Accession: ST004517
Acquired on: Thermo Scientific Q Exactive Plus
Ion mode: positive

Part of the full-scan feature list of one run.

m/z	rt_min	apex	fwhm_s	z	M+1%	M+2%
527.3366	11.19	5.6e5	4	3	129	-
474.2716	11.19	5.4e5	5	3	60	-
604.3676	11.19	5.1e5	3	-	-	-
434.2569	11.19	5.0e5	3	-	-	-
628.1871	11.19	4.8e5	2	-	-	-
600.9624	11.19	4.5e5	3	-	-	-
542.1790	11.20	1.8e6	2	-	-	-
542.0118	11.20	1.1e6	2	3	140	-
623.3884	11.20	1.1e6	3	-	-	-
638.0018	11.20	9.7e5	3	-	-	-
623.5894	11.20	8.4e5	3	-	-	-
646.8070	11.20	7.9e5	3	-	-	-
591.3176	11.20	7.8e5	8	-	-	-
623.1880	11.20	7.6e5	4	-	-	-
631.3922	11.20	6.0e5	4	-	-	-
533.3082	11.20	5.5e5	6	-	-	-
549.6841	11.21	1.6e6	3	-	-	-
647.0082	11.21	1.3e6	3	-	-	-
506.2780	11.21	1.2e6	3	1	27	-
647.2087	11.21	1.1e6	3	-	-	-
549.3497	11.21	9.5e5	3	-	-	-
507.9624	11.21	7.5e5	4	3	71	-
632.1940	11.21	7.4e5	4	-	-	-
632.3946	11.21	6.7e5	3	-	-	-
633.3872	11.21	6.0e5	3	-	-	-
496.6114	11.21	5.6e5	4	3	63	-
488.9470	11.21	5.3e5	6	3	82	-
453.2302	11.21	5.3e5	3	-	-	-
572.3391	11.23	3.2e6	4	3	86	-
513.6376	11.23	1.9e6	4	3	75	-
549.5169	11.23	1.4e6	3	-	-	-
560.9884	11.23	1.2e6	4	3	70	-
566.6640	11.23	1.2e6	4	3	92	-
502.2868	11.23	9.0e5	4	3	63	-
655.8133	11.23	8.8e5	3	-	-	-
555.3121	11.23	8.5e5	3	3	76	-
640.9991	11.23	7.5e5	4	-	-	-
218.1541	11.23	7.4e5	5	-	-	-
532.4898	11.23	7.1e5	3	2	39	-
656.0143	11.23	7.0e5	3	-	-	-
